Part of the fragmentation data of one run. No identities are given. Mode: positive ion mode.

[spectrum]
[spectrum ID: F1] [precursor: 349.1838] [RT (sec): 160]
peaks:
105.0349 8.4
149.0628 9.1
156.9999 9.4
162.0992 8.4
238.9583 9.2
247.0768 11.5
304.0843 9.9
339.2956 8.6
347.2097 11.4
349.1828 100.0

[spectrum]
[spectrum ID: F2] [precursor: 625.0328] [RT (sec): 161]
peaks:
393.9693 3.9
415.9724 2.4
455.9858 3.3
475.9922 4.5
477.9875 6.8
540.0053 12.4
541.0078 3.3
558.0146 5.0
622.0281 100.0
623.0311 36.5

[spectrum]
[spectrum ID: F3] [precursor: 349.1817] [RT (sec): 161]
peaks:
91.9756 6.3
112.9951 5.9
164.9998 5.7
177.0310 6.3
179.0175 6.3
187.0449 6.3
193.0179 6.2
204.1403 5.6
266.8449 5.8
349.1828 100.0

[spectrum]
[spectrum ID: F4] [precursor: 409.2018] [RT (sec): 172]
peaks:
170.0242 12.4
288.9798 12.4
318.9767 12.6
341.2436 13.8
342.2311 16.5
343.2431 12.9
389.1328 13.6
391.1940 56.0
392.1974 14.2
409.2042 100.0

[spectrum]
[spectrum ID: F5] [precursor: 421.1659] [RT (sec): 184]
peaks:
149.0179 5.2
236.9865 5.0
295.1966 7.2
305.1562 14.1
307.1353 5.7
331.2176 4.8
357.2051 6.4
363.1610 71.5
364.1623 7.5
421.1674 100.0

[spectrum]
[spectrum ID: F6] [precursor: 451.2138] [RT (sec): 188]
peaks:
87.0449 2.1
280.9001 2.1
343.3867 2.3
359.2403 2.9
379.9996 1.8
393.2077 21.2
394.2093 5.5
417.4833 1.9
435.2262 2.3
451.2136 100.0

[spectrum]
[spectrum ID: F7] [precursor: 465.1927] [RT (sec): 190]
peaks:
84.0791 3.4
288.8648 3.0
349.1774 4.5
350.1842 2.7
363.1582 2.8
373.3638 2.8
391.1876 3.5
407.1859 47.0
408.1920 3.5
465.1933 100.0

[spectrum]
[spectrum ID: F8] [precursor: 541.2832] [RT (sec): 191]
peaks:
158.1051 3.2
395.4753 3.6
447.0070 3.1
447.4442 3.3
480.5239 3.3
497.2336 7.5
523.2695 32.1
524.2762 9.9
525.2792 4.9
541.2808 100.0

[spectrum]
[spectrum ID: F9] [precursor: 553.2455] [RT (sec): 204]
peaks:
129.1056 5.2
172.0952 6.8
186.1111 3.5
297.1571 3.5
306.1504 3.5
326.2048 4.2
437.2271 7.0
495.2422 31.9
496.2433 6.8
553.2457 100.0

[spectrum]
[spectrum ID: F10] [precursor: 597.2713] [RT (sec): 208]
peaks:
141.0458 5.7
191.1363 3.6
227.9553 3.5
282.9127 3.6
398.6958 3.8
494.8962 4.0
539.2089 3.8
539.2667 18.5
540.2667 4.2
597.2714 100.0

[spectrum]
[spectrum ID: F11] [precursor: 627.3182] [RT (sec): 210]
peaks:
415.9820 2.0
542.0090 2.5
569.3105 8.8
570.3148 2.6
598.4111 1.9
611.3197 2.0
623.0342 1.8
624.0294 8.7
625.0310 2.0
627.3182 100.0

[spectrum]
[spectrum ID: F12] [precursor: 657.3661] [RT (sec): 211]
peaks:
158.0879 5.3
160.0483 5.3
203.8450 3.9
268.1104 4.9
353.0830 4.2
375.1985 4.0
481.5096 4.6
622.0262 4.0
655.3511 3.8
657.3650 100.0

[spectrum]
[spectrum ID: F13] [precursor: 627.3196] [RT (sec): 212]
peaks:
147.1156 11.3
172.0911 12.9
368.1588 11.7
460.0027 11.7
477.9950 15.0
573.9023 12.0
614.7182 10.9
624.0334 100.0
625.0383 13.8
627.3165 85.3

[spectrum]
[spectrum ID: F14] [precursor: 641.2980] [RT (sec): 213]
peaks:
155.1152 3.3
315.1366 3.3
319.1544 3.6
425.0230 3.9
429.0527 3.5
520.3099 3.4
583.2910 10.5
584.3076 3.3
602.0197 14.7
641.2965 100.0

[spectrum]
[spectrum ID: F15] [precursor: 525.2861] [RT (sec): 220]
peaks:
132.0462 9.0
150.0669 7.9
152.8066 8.0
172.0963 8.1
213.1354 8.1
330.1568 8.8
331.2123 10.1
335.1927 8.5
439.2039 7.9
525.2874 100.0

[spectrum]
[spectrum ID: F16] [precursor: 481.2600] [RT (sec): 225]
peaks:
130.1050 9.6
150.0666 8.7
158.0279 9.5
172.0955 12.7
175.1188 9.0
236.1368 9.0
269.9355 11.4
313.7021 8.9
324.1348 8.7
481.2586 100.0

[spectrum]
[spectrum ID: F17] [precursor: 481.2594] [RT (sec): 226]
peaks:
116.0735 13.7
120.0770 12.1
136.0786 7.3
155.1128 7.8
172.0921 10.6
178.0588 9.7
359.1300 8.7
412.7453 7.8
448.1852 8.1
481.2620 100.0

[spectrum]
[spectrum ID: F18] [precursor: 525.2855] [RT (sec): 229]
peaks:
84.0847 12.5
121.0886 10.2
178.9432 10.6
268.2204 10.2
299.1135 9.5
341.2356 11.1
420.1890 10.2
496.1577 10.3
518.7831 10.0
525.2864 100.0

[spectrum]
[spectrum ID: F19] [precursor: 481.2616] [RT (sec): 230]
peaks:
128.0432 10.6
129.1014 12.8
142.8862 10.9
172.1042 13.5
186.9278 9.8
252.1774 10.3
273.0339 10.6
313.2025 9.6
436.7206 9.5
481.2625 100.0

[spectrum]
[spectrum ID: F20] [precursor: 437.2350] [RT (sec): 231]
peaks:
86.0980 11.3
121.1040 11.4
141.0035 10.4
147.1157 10.2
178.0085 12.2
226.1165 12.9
262.1061 10.8
275.0610 11.1
418.2368 13.1
437.2333 100.0

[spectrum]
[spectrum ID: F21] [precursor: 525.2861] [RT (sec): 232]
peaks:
115.0861 12.5
129.1025 27.4
136.0785 20.1
141.1168 13.8
180.0991 11.7
210.0906 12.8
256.1798 11.6
442.4969 11.4
456.5136 11.9
525.2880 100.0

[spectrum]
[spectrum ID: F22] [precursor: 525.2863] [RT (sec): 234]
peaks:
106.0479 8.7
125.0690 7.6
129.1035 11.5
130.0529 7.6
175.1188 11.0
179.0814 9.2
186.1101 13.0
223.0006 8.0
447.4783 7.5
525.2874 100.0

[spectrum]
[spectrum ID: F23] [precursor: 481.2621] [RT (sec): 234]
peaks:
97.0656 13.7
111.0763 11.3
112.0792 10.8
120.0796 14.2
127.0867 10.8
140.0796 10.8
148.0647 11.2
301.9633 11.2
327.8889 10.1
481.2613 100.0

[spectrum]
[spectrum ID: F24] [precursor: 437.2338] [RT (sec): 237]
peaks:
84.0446 10.8
120.0770 16.2
262.1671 15.9
267.0724 11.3
313.2026 13.9
316.9601 11.7
327.1858 12.4
327.2413 12.8
370.2137 11.1
437.2338 100.0

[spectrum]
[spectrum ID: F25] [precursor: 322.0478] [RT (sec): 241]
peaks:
186.0068 12.0
215.0339 17.3
227.9847 21.2
245.9953 34.1
248.0098 22.4
260.0104 86.7
278.0208 100.0
290.0204 88.7
308.0322 97.9
322.0474 45.1

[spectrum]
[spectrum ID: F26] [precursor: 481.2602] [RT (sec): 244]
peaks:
165.9998 9.9
186.1079 11.1
244.1704 9.7
254.0939 9.9
271.1289 15.2
272.0298 9.5
317.1639 9.5
366.2430 10.4
389.7569 10.1
481.2601 100.0

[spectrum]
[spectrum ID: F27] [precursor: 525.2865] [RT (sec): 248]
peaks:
102.0596 12.7
129.0979 12.1
214.9298 11.6
216.1380 12.0
247.1426 10.1
275.1599 10.7
326.9754 10.4
351.9934 10.3
501.1826 11.3
525.2867 100.0

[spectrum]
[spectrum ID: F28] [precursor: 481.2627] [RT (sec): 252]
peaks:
110.0660 12.2
120.0773 11.6
124.0530 8.7
158.0779 9.4
207.0019 9.8
212.1008 8.5
269.0219 8.7
310.1564 8.7
368.1782 9.1
481.2634 100.0

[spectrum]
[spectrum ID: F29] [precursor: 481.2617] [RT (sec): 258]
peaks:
64.0704 8.3
120.0780 11.7
175.1139 10.0
180.1008 11.7
244.1208 8.9
253.1284 10.6
256.0209 8.7
267.1245 8.7
327.9539 9.7
481.2628 100.0

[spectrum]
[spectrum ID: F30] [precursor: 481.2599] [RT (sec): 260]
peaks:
88.9938 11.3
136.0879 11.0
139.0863 11.5
172.0973 20.3
228.1416 11.3
323.2244 11.8
331.2180 14.1
418.8130 11.3
426.7175 12.4
481.2605 100.0

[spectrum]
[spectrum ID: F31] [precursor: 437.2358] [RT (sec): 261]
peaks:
84.9399 8.9
110.0689 14.1
112.0843 9.9
114.0946 8.0
120.0780 8.2
156.1221 11.4
166.0844 12.9
310.9972 9.1
312.8192 9.1
437.2334 100.0

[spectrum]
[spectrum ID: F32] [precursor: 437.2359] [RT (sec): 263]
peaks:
83.0888 16.6
110.0710 17.2
129.1008 28.4
140.9987 20.4
154.9445 14.7
175.1004 18.0
287.9571 15.3
292.8893 14.7
354.3057 17.0
437.2346 100.0

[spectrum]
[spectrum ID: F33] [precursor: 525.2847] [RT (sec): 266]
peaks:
102.0555 9.4
129.1042 24.5
141.1072 9.7
147.1156 10.4
191.1226 10.2
245.1092 9.3
383.7326 9.8
457.1762 9.4
523.0883 9.7
525.2849 100.0

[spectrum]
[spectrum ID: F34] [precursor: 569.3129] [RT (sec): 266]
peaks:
84.0445 12.5
115.0839 13.0
158.0827 12.5
186.1132 13.2
271.9738 13.6
331.2267 12.1
397.2287 13.4
511.5281 12.1
539.6799 13.0
569.3103 100.0

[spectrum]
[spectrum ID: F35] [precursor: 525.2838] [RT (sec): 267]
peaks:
87.0412 11.6
157.0971 9.3
168.1090 8.9
217.0505 9.9
314.2162 8.9
331.2113 11.7
351.1583 8.7
354.1857 9.5
364.0549 9.5
525.2862 100.0

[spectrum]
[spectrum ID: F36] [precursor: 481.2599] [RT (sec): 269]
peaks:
120.0474 14.8
167.0297 9.9
168.0833 10.5
185.0760 9.7
264.1340 10.5
294.9544 9.6
301.0761 13.8
308.9670 14.9
389.6664 9.6
481.2613 100.0

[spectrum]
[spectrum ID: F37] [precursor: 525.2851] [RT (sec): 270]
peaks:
81.0717 7.2
84.0835 7.8
95.0472 7.2
110.0706 12.0
172.0937 13.6
190.0469 7.1
243.1370 7.3
306.8777 7.2
443.8777 7.3
525.2886 100.0

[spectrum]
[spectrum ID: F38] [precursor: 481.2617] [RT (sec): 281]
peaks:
120.0845 9.1
158.0828 9.6
172.0964 11.8
175.0899 9.1
225.0290 9.0
297.2154 8.8
320.8471 9.3
395.6813 8.7
449.2125 9.0
481.2590 100.0

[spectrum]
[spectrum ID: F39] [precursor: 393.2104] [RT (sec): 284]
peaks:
110.0721 29.8
149.0237 53.9
172.0364 17.7
311.1683 29.4
327.1578 20.0
329.1729 19.1
331.2134 24.7
342.9414 17.7
347.1897 27.7
393.2098 100.0

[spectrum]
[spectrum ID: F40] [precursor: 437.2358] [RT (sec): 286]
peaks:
167.0875 11.2
175.1557 9.2
186.2299 8.1
232.9313 8.4
287.1380 8.7
313.2050 8.7
333.0527 10.1
377.1727 8.7
380.0891 8.2
437.2351 100.0

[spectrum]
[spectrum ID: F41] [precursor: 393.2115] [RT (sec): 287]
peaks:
84.0792 18.4
116.0718 15.7
116.9704 17.4
149.0227 45.3
156.0848 17.8
179.1081 17.2
311.1398 16.1
331.9714 22.2
339.0120 19.9
393.2077 100.0

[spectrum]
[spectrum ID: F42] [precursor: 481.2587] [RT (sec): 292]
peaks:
172.0996 21.1
225.0626 10.0
244.9351 8.4
247.0489 8.1
248.9051 8.2
286.1782 10.1
354.9384 8.5
424.3883 8.4
436.5046 9.3
481.2595 100.0

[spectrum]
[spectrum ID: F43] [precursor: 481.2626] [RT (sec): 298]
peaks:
141.0531 9.7
172.0969 32.3
186.1188 9.6
191.0267 9.2
223.1552 9.9
244.8170 9.4
271.1487 9.7
320.0360 9.6
357.0500 9.6
481.2606 100.0

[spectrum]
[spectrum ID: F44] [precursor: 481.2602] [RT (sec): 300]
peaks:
84.0847 13.2
90.9794 13.5
176.9878 11.8
177.0298 11.2
234.0766 10.0
234.1556 11.6
400.4844 10.6
418.1950 10.3
459.1253 10.0
481.2610 100.0

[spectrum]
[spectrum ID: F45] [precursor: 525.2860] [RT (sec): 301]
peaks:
115.9857 8.9
172.0965 7.3
205.0817 8.3
319.0481 7.5
344.8991 10.1
398.3193 9.3
431.0358 7.9
450.0282 7.1
472.2685 7.1
525.2854 100.0

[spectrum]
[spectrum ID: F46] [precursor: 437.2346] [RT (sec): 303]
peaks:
87.0543 10.9
110.0710 11.5
129.1003 12.9
139.0184 14.8
217.0889 10.9
291.0703 11.7
292.1450 11.4
313.2075 13.9
325.0912 12.0
437.2339 100.0

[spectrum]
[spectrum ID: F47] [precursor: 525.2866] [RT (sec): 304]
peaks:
89.0633 10.0
106.0357 9.4
154.9408 9.5
172.0958 13.6
183.1544 13.7
191.0212 12.8
221.1169 10.5
300.3664 9.5
341.1991 9.8
525.2878 100.0

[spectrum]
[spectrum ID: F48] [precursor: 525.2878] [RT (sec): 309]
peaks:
87.0431 10.6
139.9927 9.1
168.8161 8.6
330.1353 9.2
351.6914 9.2
407.0588 8.5
423.2016 8.7
480.2241 9.2
519.9067 10.0
525.2865 100.0

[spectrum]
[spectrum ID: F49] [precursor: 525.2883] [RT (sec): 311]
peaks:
86.0612 8.0
173.0966 6.4
197.1299 6.7
199.0277 6.2
221.9690 6.2
267.1284 6.5
289.1154 6.6
295.1868 10.5
394.8516 6.2
525.2854 100.0

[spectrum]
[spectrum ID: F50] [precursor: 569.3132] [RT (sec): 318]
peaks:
120.0824 12.6
244.1457 11.6
258.1021 13.3
284.9228 11.6
301.1317 17.7
301.9256 13.0
358.2719 11.8
423.0546 11.8
545.6866 14.2
569.3138 100.0

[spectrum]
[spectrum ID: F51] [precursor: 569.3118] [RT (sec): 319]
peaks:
93.0445 16.2
102.0557 13.8
112.0402 13.2
192.0750 14.6
231.0786 15.4
337.1014 13.4
373.0768 13.4
526.2309 13.6
540.0319 13.2
569.3137 100.0

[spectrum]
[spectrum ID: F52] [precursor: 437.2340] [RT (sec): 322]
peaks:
84.0428 11.7
109.0639 14.7
110.0710 13.7
123.1160 13.1
125.0224 13.7
215.1047 14.1
247.1145 11.9
284.1380 12.4
349.2354 12.6
437.2339 100.0

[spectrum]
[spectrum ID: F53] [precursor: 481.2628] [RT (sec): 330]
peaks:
107.0884 12.0
213.1326 9.5
251.1147 8.8
297.1539 8.5
303.0180 8.4
371.0674 8.4
377.2076 9.3
442.8527 9.5
456.0016 9.6
481.2605 100.0

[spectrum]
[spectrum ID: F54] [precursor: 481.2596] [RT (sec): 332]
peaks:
213.0194 8.6
254.1002 10.2
255.9731 8.0
265.9529 8.3
290.9399 10.1
314.9921 7.9
351.2889 9.0
366.3952 9.4
373.1570 8.1
481.2609 100.0

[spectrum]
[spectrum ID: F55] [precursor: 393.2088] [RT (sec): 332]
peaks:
97.9725 12.3
149.0213 40.7
150.0273 13.4
213.0223 13.4
241.1112 12.7
301.1017 13.6
331.2102 14.1
350.2094 12.7
373.9638 18.2
393.2084 100.0

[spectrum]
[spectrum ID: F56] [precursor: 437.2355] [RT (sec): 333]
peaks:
113.0587 13.5
154.9717 12.0
197.1410 13.2
276.9863 12.8
303.0886 12.5
336.1106 12.2
360.2007 13.5
391.9340 14.3
435.2201 13.6
437.2350 100.0

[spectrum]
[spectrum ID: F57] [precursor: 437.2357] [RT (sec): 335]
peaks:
84.0428 11.8
87.0432 13.6
158.0805 11.6
172.1039 13.0
190.9223 12.1
192.1191 11.5
212.0892 11.8
227.1040 11.2
310.1319 12.9
437.2347 100.0

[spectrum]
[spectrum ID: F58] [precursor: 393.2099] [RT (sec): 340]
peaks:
149.0238 69.1
174.0709 14.9
283.1021 15.8
284.1001 15.1
295.1219 13.4
309.0022 14.3
310.0759 13.8
311.1610 19.1
363.1228 16.2
393.2079 100.0

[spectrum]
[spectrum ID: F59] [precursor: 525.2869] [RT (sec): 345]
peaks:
110.0699 7.9
116.0735 8.3
136.0762 12.5
198.9537 7.9
214.9175 7.5
219.1115 7.5
241.1422 7.5
339.1569 8.2
440.5007 7.5
525.2880 100.0

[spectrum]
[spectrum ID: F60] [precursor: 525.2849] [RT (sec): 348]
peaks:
172.0991 10.2
180.0031 8.1
250.9037 8.9
295.0707 9.3
313.0759 8.1
313.2043 9.6
384.7773 8.1
401.9855 9.1
424.0691 9.7
525.2860 100.0

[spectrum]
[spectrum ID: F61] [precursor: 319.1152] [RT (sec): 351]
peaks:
215.0329 17.8
215.9842 12.5
227.9844 18.9
229.9996 20.2
245.9955 21.9
248.0096 13.3
260.0108 81.3
278.0211 77.8
290.0202 87.7
308.0316 100.0

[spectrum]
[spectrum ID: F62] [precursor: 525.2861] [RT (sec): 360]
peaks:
124.0375 12.1
172.0925 20.2
195.0117 13.1
197.1299 11.8
230.9304 14.1
276.0245 11.6
311.0715 14.2
313.2095 11.6
318.1736 13.1
525.2861 100.0

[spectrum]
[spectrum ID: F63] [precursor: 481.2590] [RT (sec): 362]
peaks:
172.0995 30.8
173.0731 8.1
194.0773 23.3
254.1024 20.1
255.1014 7.6
259.0417 9.7
285.1710 8.0
297.1469 9.2
311.0988 8.2
481.2602 100.0

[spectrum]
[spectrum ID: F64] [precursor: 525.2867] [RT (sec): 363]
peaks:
200.1472 8.9
219.0232 7.3
238.1910 7.4
255.1279 9.4
308.9218 7.3
309.2491 8.9
313.2130 13.7
463.1976 7.9
465.5192 8.2
525.2861 100.0

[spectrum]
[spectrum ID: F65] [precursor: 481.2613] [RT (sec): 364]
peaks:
86.0630 8.4
163.0017 8.0
166.9462 7.5
195.9956 7.7
303.0733 10.3
346.1997 8.1
359.0887 7.7
359.2130 8.3
359.2431 10.5
481.2596 100.0

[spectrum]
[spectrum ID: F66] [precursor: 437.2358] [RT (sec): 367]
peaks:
130.0858 10.7
142.0156 8.4
149.1334 8.2
172.0921 9.8
212.0902 11.0
231.0442 7.9
268.1164 8.3
280.8739 8.2
294.2518 7.7
437.2350 100.0

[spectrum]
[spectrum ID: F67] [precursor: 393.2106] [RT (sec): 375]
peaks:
119.9670 16.9
146.9783 16.6
149.0212 52.2
153.0501 18.5
267.8495 16.9
313.1814 21.8
325.1379 18.0
327.1757 19.4
329.1790 25.5
393.2072 100.0

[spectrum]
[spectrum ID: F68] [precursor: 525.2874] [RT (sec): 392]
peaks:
140.0633 6.5
159.0391 7.2
172.0987 10.9
213.0746 6.6
238.2432 8.0
253.2012 8.0
311.2707 6.3
355.1444 7.2
413.0161 6.9
525.2863 100.0

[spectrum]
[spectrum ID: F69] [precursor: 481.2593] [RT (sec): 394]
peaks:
138.0473 7.8
158.0778 7.8
162.0209 7.0
168.9452 8.9
172.0936 14.7
173.1042 6.8
203.9899 6.9
262.0641 7.6
383.1840 7.2
481.2609 100.0

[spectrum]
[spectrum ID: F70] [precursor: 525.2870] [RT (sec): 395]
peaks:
144.0004 7.0
186.1133 7.8
249.1041 12.5
254.0969 10.5
262.0416 6.9
295.1627 8.0
316.1466 7.0
442.8063 8.2
449.5327 7.5
525.2853 100.0

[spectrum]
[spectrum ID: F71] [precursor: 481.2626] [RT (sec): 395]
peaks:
87.0428 7.8
212.0891 12.1
219.0201 9.6
250.9288 7.8
256.0399 8.0
275.9583 7.9
293.8221 16.3
425.1747 8.2
479.2456 8.9
481.2613 100.0

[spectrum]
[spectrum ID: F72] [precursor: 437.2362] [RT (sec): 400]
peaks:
209.0577 11.9
213.1095 12.1
295.1050 11.2
321.0575 12.9
323.9847 11.6
341.2321 13.4
342.1066 11.9
345.1968 14.8
351.6991 12.4
437.2353 100.0

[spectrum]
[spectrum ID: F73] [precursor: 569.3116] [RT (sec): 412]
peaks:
91.0552 11.8
151.1134 11.2
299.1581 11.0
317.9376 14.1
322.9869 10.3
337.1019 12.7
353.2101 10.6
393.1402 10.4
420.9961 10.7
569.3124 100.0

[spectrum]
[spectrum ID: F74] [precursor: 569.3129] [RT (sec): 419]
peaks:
129.1432 9.0
212.9469 8.5
236.9256 8.3
313.2129 10.0
343.1596 9.2
395.0782 8.4
442.2252 9.4
455.3083 8.9
567.2893 8.7
569.3130 100.0

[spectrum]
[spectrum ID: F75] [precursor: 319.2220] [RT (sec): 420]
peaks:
201.0178 9.6
215.0330 14.1
227.9844 9.1
230.0000 22.7
245.9955 23.5
248.0097 18.2
260.0104 75.2
278.0213 87.4
290.0214 54.4
308.0326 100.0

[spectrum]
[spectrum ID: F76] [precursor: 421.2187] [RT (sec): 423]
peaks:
108.0470 15.5
108.0801 16.2
130.0938 16.6
182.0491 21.7
215.1076 15.7
258.2074 15.9
275.1698 16.9
313.2188 16.2
331.2125 18.7
421.2174 100.0

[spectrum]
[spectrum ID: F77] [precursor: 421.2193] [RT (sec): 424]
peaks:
97.0657 12.3
186.1080 23.8
187.0665 12.4
255.1026 11.4
311.1270 10.8
321.1429 11.4
331.2181 11.2
343.1566 12.6
357.2063 10.5
421.2172 100.0

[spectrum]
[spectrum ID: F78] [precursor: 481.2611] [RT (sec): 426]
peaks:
174.9953 7.9
186.1091 10.2
193.0459 8.4
254.1006 9.5
291.1470 6.8
331.2090 6.9
362.0972 6.8
425.0235 7.7
479.2404 9.2
481.2626 100.0

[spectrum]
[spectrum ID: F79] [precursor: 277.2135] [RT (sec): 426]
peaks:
87.0506 10.6
96.9972 9.6
98.9885 11.8
149.0233 100.0
149.0436 10.2
168.9723 10.2
171.0316 8.7
187.0337 9.0
199.0688 9.7
217.1094 11.6

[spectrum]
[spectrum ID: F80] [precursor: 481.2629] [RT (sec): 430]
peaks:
172.0977 7.0
189.1057 8.2
212.9615 6.4
248.1814 6.9
251.0739 6.8
301.1382 12.5
307.0139 7.0
421.3759 6.9
475.7785 6.8
481.2589 100.0

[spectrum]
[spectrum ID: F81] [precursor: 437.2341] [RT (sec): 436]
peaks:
90.9757 9.9
130.0870 9.3
191.0212 9.1
225.9314 9.3
273.1425 10.1
308.6810 9.2
354.1787 11.3
361.1619 9.5
387.0697 9.2
437.2367 100.0

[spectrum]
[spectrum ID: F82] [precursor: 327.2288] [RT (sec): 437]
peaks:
81.0718 10.3
108.0574 9.9
116.9713 14.4
116.9898 10.5
122.0816 9.8
151.1159 9.9
187.9547 9.9
205.9794 9.6
293.1651 15.6
327.2290 100.0

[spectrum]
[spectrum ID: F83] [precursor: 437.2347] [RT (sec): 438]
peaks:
80.9465 8.5
158.0804 6.9
178.0589 7.9
191.0404 6.8
213.0978 6.9
253.0852 7.3
258.9530 9.7
320.2814 7.7
389.2157 7.9
437.2354 100.0

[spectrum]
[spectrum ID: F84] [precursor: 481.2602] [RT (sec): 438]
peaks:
90.9813 10.3
160.9928 6.1
164.9234 6.1
172.0972 22.5
212.0918 6.8
251.1620 7.0
254.0996 9.5
395.0650 6.4
428.0695 7.3
481.2617 100.0

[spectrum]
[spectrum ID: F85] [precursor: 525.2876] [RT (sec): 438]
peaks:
172.1095 6.5
187.0202 6.5
254.0996 6.3
267.1505 6.3
283.9508 6.4
301.1412 13.4
302.1426 6.4
313.2236 6.5
332.1140 7.1
525.2873 100.0

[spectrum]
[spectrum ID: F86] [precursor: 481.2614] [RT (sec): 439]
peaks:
172.0966 12.4
186.1160 9.0
254.1009 12.5
287.1313 8.7
289.1085 8.5
309.1664 8.2
367.2480 7.8
475.1757 7.9
479.2429 9.4
481.2621 100.0

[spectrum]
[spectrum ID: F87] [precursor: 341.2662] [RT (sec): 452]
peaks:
95.0880 12.5
97.9706 11.6
137.0310 13.8
149.1285 10.9
163.1489 12.2
181.1250 10.8
183.1881 11.1
288.9194 10.9
295.1424 10.9
341.2628 100.0

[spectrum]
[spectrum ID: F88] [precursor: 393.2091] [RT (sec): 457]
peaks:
130.9977 19.1
143.9719 10.5
149.0268 20.4
150.0281 11.8
195.0645 14.7
283.1940 12.0
289.1458 10.5
311.1620 14.4
351.1977 10.6
393.2083 100.0

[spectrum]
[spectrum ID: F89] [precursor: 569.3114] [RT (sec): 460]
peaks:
274.9127 9.8
279.0546 8.9
282.8426 9.1
291.2265 10.8
292.2469 9.1
301.1335 9.9
327.1840 10.5
327.2306 10.6
341.2578 8.8
569.3151 100.0

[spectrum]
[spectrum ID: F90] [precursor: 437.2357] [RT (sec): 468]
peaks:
98.9865 7.7
108.0780 7.4
129.0596 8.3
164.9208 12.4
166.0075 7.2
184.8938 7.3
189.0099 7.9
261.9516 6.9
354.1860 7.0
437.2345 100.0

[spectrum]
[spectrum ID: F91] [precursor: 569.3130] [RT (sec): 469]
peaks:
237.1766 10.2
250.1894 9.9
301.2117 9.6
303.8489 10.2
312.1550 11.4
337.1026 13.1
414.7063 11.4
421.6532 10.2
567.2906 12.0
569.3154 100.0

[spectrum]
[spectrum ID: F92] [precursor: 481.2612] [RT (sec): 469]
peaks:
138.0054 6.3
172.0954 6.6
194.9285 8.0
225.1432 11.3
283.8333 7.5
332.7664 6.0
343.2244 8.4
385.2220 7.0
461.4297 7.9
481.2606 100.0

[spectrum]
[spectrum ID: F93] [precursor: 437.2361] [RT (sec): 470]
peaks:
83.0852 10.4
113.9757 10.0
115.0862 10.9
137.0287 9.6
176.9889 10.4
199.0295 9.6
244.0991 8.7
251.9818 14.5
284.0879 8.9
437.2338 100.0

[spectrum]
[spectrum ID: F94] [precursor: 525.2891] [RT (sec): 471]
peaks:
148.0769 5.4
172.0947 12.9
176.8805 5.7
186.0890 5.5
209.0461 5.5
303.2326 7.3
337.1027 5.5
461.0696 5.7
522.5935 7.6
525.2878 100.0

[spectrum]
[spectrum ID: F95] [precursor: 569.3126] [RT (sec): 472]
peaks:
87.0432 8.9
105.0330 9.8
146.9205 9.2
164.9320 10.9
172.0930 17.8
240.0907 9.2
244.9352 9.3
337.1027 9.0
453.9861 11.0
569.3109 100.0

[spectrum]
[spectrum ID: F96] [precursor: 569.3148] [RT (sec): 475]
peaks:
46.9981 30.1
191.0652 15.2
236.0362 13.3
277.1750 12.2
293.2162 12.7
317.2400 11.2
321.7381 12.7
362.7404 12.0
431.5147 12.2
569.3111 100.0

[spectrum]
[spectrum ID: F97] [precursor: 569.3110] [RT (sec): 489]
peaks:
238.9033 11.3
260.9907 14.0
284.8724 11.8
301.1414 21.5
316.9367 13.1
318.2711 13.3
363.7975 12.9
370.7458 13.4
397.7483 11.8
569.3145 100.0

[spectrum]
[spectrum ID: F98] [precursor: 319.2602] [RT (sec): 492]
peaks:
201.0197 12.7
215.0334 21.7
227.9855 20.2
229.9999 13.8
245.9952 39.0
248.0121 19.0
260.0103 77.2
278.0216 72.5
290.0207 69.9
308.0327 100.0

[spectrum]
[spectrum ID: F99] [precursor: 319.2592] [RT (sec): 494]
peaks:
186.0057 16.9
215.0336 20.5
227.9849 27.6
230.0013 20.9
245.9955 32.7
248.0128 24.6
260.0107 64.5
278.0213 88.4
290.0219 41.3
308.0312 100.0

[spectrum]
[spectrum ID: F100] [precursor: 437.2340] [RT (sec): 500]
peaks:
128.0658 7.5
153.9762 7.7
174.9927 8.7
186.1134 7.6
203.1364 7.8
328.9123 7.7
349.2022 8.8
357.3093 8.7
435.2474 8.3
437.2358 100.0

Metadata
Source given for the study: environmental samples
Acquired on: maXis
Preparation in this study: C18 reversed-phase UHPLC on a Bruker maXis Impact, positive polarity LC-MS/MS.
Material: bacterial isolate
Setting: cave
Data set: Cave Bacteria Metabolic Profiling
MassIVE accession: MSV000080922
